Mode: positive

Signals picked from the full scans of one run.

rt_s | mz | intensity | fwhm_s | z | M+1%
997 | 614.163 | 1.4e2 | 5 | - | -
997 | 496.460 | 1.1e2 | 10 | - | -
997 | 567.548 | 1.0e2 | 11 | - | -
997 | 544.456 | 8.4e1 | 9 | - | -
997 | 541.434 | 7.8e1 | 5 | - | -
997 | 596.483 | 7.0e1 | 4 | - | -
997 | 419.344 | 6.1e1 | 4 | - | -
997 | 408.351 | 5.7e1 | 5 | - | -
997 | 446.330 | 5.3e1 | 15 | - | -
997 | 470.457 | 4.3e1 | 5 | - | -
997 | 616.559 | 1.2e2 | 8 | - | -
997 | 642.549 | 1.1e2 | 7 | - | -
997 | 579.535 | 1.1e2 | 6 | - | -
997 | 481.420 | 1.0e2 | 7 | - | -
997 | 491.410 | 9.4e1 | 3 | - | -
997 | 523.472 | 9.0e1 | 5 | - | -
997 | 587.502 | 8.3e1 | 6 | - | -
997 | 471.355 | 4.8e1 | 7 | - | -
997 | 768.650 | 4.5e1 | 6 | - | -
997 | 420.350 | 4.0e1 | 7 | - | -
998 | 542.418 | 1.3e2 | 19 | - | -
998 | 571.450 | 1.2e2 | 11 | - | -
998 | 607.560 | 1.2e2 | 10 | - | -
998 | 450.387 | 1.0e2 | 7 | - | -
998 | 540.524 | 9.9e1 | 5 | - | -
998 | 616.434 | 8.0e1 | 4 | - | -
998 | 425.357 | 7.7e1 | 6 | - | -
998 | 555.442 | 7.4e1 | 6 | - | -
998 | 728.558 | 6.2e1 | 5 | - | -
998 | 497.473 | 4.9e1 | 6 | - | -
998 | 355.283 | 4.8e1 | 8 | - | -
998 | 457.341 | 4.7e1 | 3 | - | -
998 | 465.389 | 8.7e1 | 6 | - | -
998 | 450.393 | 8.5e1 | 5 | - | -
998 | 501.377 | 8.1e1 | 6 | - | -
998 | 381.316 | 5.7e1 | 8 | - | -
998 | 611.612 | 5.5e1 | 5 | - | -
998 | 426.378 | 5.2e1 | 8 | - | -
998 | 407.329 | 4.9e1 | 10 | - | -
998 | 385.286 | 4.4e1 | 5 | - | -
999 | 744.546 | 8.1e1 | 4 | - | -
999 | 478.412 | 7.7e1 | 9 | - | -
999 | 397.327 | 7.6e1 | 10 | - | -
999 | 583.475 | 7.0e1 | 4 | - | -
999 | 707.474 | 5.0e1 | 7 | - | -
999 | 484.476 | 4.9e1 | 15 | - | -
999 | 102.092 | 4.8e1 | 9 | - | -
999 | 569.578 | 3.9e1 | 4 | - | -
1000 | 498.384 | 1.3e2 | 9 | - | -
1000 | 650.626 | 1.2e2 | 21 | - | -
1000 | 751.475 | 1.1e2 | 6 | - | -
1000 | 601.494 | 1.1e2 | 9 | - | -
1000 | 532.449 | 1.1e2 | 6 | - | -
1000 | 539.502 | 1.0e2 | 4 | - | -
1000 | 504.422 | 8.7e1 | 3 | - | -
1000 | 599.482 | 7.5e1 | 10 | - | -
1000 | 462.377 | 6.0e1 | 10 | - | -
1000 | 661.606 | 6.0e1 | 3 | - | -
1000 | 399.313 | 5.6e1 | 5 | - | -
1000 | 758.571 | 4.5e1 | 4 | - | -
1000 | 433.339 | 4.1e1 | 2 | - | -
1000 | 113.133 | 3.7e1 | 3 | - | -
1000 | 556.435 | 1.4e2 | 3 | - | -
1000 | 537.488 | 1.3e2 | 13 | - | -
1000 | 436.366 | 1.1e2 | 16 | - | -
1000 | 565.528 | 1.0e2 | 4 | - | -
1000 | 569.457 | 9.9e1 | 11 | - | -
1000 | 261.143 | 9.5e1 | 4 | - | -
1000 | 415.288 | 9.5e1 | 14 | - | -
1000 | 658.596 | 8.4e1 | 4 | - | -
1000 | 422.336 | 7.9e1 | 5 | - | -
1000 | 449.371 | 7.4e1 | 3 | - | -
1000 | 354.282 | 5.3e1 | 11 | - | -
1000 | 368.305 | 4.7e1 | 6 | - | -
1000 | 359.234 | 3.4e1 | 7 | - | -
1001 | 557.439 | 1.1e2 | 16 | - | -
1001 | 429.234 | 9.8e1 | 5 | - | -
1001 | 463.382 | 9.4e1 | 24 | - | -
1001 | 490.407 | 7.8e1 | 8 | - | -
1001 | 789.579 | 4.4e1 | 4 | - | -
1001 | 717.538 | 4.3e1 | 9 | - | -
1001 | 412.370 | 3.2e1 | 4 | - | -
1001 | 441.348 | 1.3e2 | 4 | - | -
1001 | 600.496 | 1.3e2 | 4 | - | -
1001 | 437.364 | 9.6e1 | 27 | - | -
1001 | 509.460 | 9.0e1 | 14 | - | -
1001 | 629.521 | 7.9e1 | 5 | - | -
1001 | 533.355 | 6.6e1 | 3 | - | -
1001 | 784.567 | 5.3e1 | 3 | - | -
1001 | 409.342 | 3.7e1 | 5 | - | -
1002 | 574.503 | 1.3e2 | 9 | - | -
1002 | 577.522 | 1.0e2 | 6 | - | -
1002 | 783.542 | 8.4e1 | 3 | - | -
1002 | 459.338 | 8.3e1 | 6 | - | -
1002 | 483.452 | 5.2e1 | 8 | - | -
1002 | 460.363 | 4.6e1 | 4 | - | -
1002 | 673.508 | 4.5e1 | 4 | - | -
1002 | 500.393 | 4.0e1 | 3 | - | -
1002 | 648.601 | 1.2e2 | 3 | - | -
1002 | 623.587 | 8.2e1 | 4 | - | -
1002 | 491.416 | 8.1e1 | 3 | - | -
1002 | 476.394 | 6.5e1 | 9 | - | -
1002 | 569.563 | 6.3e1 | 4 | - | -
1002 | 641.523 | 6.1e1 | 7 | - | -
1002 | 367.303 | 5.7e1 | 15 | - | -
1003 | 588.513 | 1.3e2 | 4 | - | -
1003 | 640.531 | 8.2e1 | 4 | - | -
1003 | 597.494 | 6.9e1 | 6 | - | -
1003 | 577.384 | 5.8e1 | 6 | - | -
1003 | 790.580 | 5.0e1 | 4 | - | -
1003 | 433.332 | 4.8e1 | 3 | - | -
1003 | 471.370 | 4.5e1 | 4 | - | -
1003 | 102.073 | 3.8e1 | 10 | - | -
1003 | 615.495 | 1.3e2 | 8 | - | -
1003 | 602.529 | 1.2e2 | 5 | - | -
1003 | 424.350 | 1.2e2 | 5 | - | -
1003 | 531.418 | 1.2e2 | 3 | - | -
1003 | 479.415 | 9.7e1 | 9 | - | -
1003 | 495.443 | 9.1e1 | 15 | - | -
1003 | 624.611 | 8.9e1 | 10 | - | -
1003 | 654.571 | 8.1e1 | 13 | - | -
1003 | 511.480 | 8.1e1 | 11 | - | -
1003 | 525.486 | 8.1e1 | 3 | - | -
1003 | 692.660 | 7.3e1 | 4 | - | -
1003 | 380.311 | 7.3e1 | 5 | - | -
1003 | 541.426 | 7.0e1 | 10 | - | -
1003 | 516.432 | 6.6e1 | 6 | - | -
1003 | 617.564 | 6.0e1 | 4 | - | -
1003 | 446.329 | 5.1e1 | 3 | - | -
1003 | 513.502 | 4.3e1 | 4 | - | -
1004 | 549.493 | 1.0e2 | 6 | - | -
1004 | 579.540 | 1.0e2 | 3 | - | -
1004 | 662.628 | 9.7e1 | 18 | - | -
1004 | 477.393 | 9.4e1 | 15 | - | -
1004 | 545.457 | 8.4e1 | 11 | - | -
1004 | 642.566 | 8.2e1 | 4 | - | -
1004 | 540.422 | 6.3e1 | 6 | - | -
1004 | 377.293 | 6.1e1 | 4 | - | -
1004 | 408.345 | 5.5e1 | 10 | - | -
1004 | 460.357 | 5.2e1 | 5 | - | -
1004 | 541.535 | 5.0e1 | 3 | - | -
1004 | 681.553 | 4.5e1 | 5 | - | -
1004 | 456.436 | 4.3e1 | 9 | - | -
1004 | 505.432 | 9.4e1 | 6 | - | -
1004 | 503.402 | 8.9e1 | 11 | - | -
1004 | 680.673 | 5.7e1 | 12 | - | -
1004 | 313.231 | 5.6e1 | 22 | - | -
1004 | 802.591 | 3.8e1 | 4 | - | -
1005 | 506.440 | 1.3e2 | 6 | - | -
1005 | 684.571 | 1.2e2 | 13 | - | -
1005 | 644.582 | 9.8e1 | 11 | - | -
1005 | 595.563 | 9.2e1 | 4 | - | -
1005 | 530.432 | 8.6e1 | 3 | - | -
1005 | 575.397 | 6.1e1 | 4 | - | -
1005 | 745.577 | 6.1e1 | 4 | - | -
1005 | 429.301 | 5.2e1 | 4 | - | -
1005 | 551.413 | 4.9e1 | 4 | - | -
1005 | 474.379 | 4.8e1 | 5 | - | -
1005 | 368.295 | 4.1e1 | 4 | - | -
1005 | 556.566 | 3.8e1 | 11 | - | -
1005 | 636.611 | 1.3e2 | 14 | - | -
1005 | 628.529 | 1.2e2 | 5 | - | -
1005 | 553.522 | 8.9e1 | 12 | - | -
1005 | 453.392 | 7.4e1 | 8 | - | -
1005 | 934.621 | 6.3e1 | 2 | - | -
1005 | 834.611 | 4.7e1 | 4 | - | -
1005 | 704.676 | 4.0e1 | 4 | - | -
1005 | 542.538 | 3.6e1 | 5 | - | -
1006 | 586.469 | 1.3e2 | 5 | - | -
1006 | 591.536 | 1.3e2 | 5 | - | -
1006 | 616.552 | 1.1e2 | 7 | - | -
1006 | 532.460 | 1.1e2 | 10 | - | -
1006 | 540.519 | 1.0e2 | 9 | - | -
1006 | 598.506 | 9.6e1 | 8 | - | -
1006 | 555.440 | 7.5e1 | 8 | - | -
1006 | 502.402 | 7.5e1 | 12 | - | -
1006 | 402.286 | 4.7e1 | 11 | - | -
1006 | 408.350 | 4.3e1 | 4 | - | -
1006 | 584.589 | 3.7e1 | 3 | - | -
1006 | 479.407 | 9.9e1 | 9 | - | -
1006 | 473.355 | 9.5e1 | 19 | - | -
1006 | 461.370 | 8.3e1 | 5 | - | -
1006 | 526.513 | 7.5e1 | 13 | - | -
1006 | 582.458 | 6.5e1 | 4 | - | -
1006 | 382.311 | 4.5e1 | 7 | - | -
1007 | 549.480 | 1.2e2 | 5 | - | -
1007 | 413.263 | 1.2e2 | 10 | - | -
1007 | 577.514 | 1.1e2 | 8 | - | -
1007 | 451.373 | 8.8e1 | 6 | - | -
1007 | 640.547 | 8.7e1 | 7 | - | -
1007 | 366.309 | 8.1e1 | 3 | - | -
1007 | 655.518 | 7.3e1 | 4 | - | -
1007 | 555.552 | 4.9e1 | 6 | - | -
1007 | 596.583 | 1.2e2 | 20 | - | -
1007 | 642.556 | 9.7e1 | 7 | - | -
1007 | 698.583 | 8.7e1 | 15 | - | -
1007 | 703.516 | 8.4e1 | 8 | - | -
1007 | 694.620 | 7.4e1 | 3 | - | -
1007 | 678.673 | 6.0e1 | 4 | - | -
1007 | 462.383 | 5.4e1 | 5 | - | -
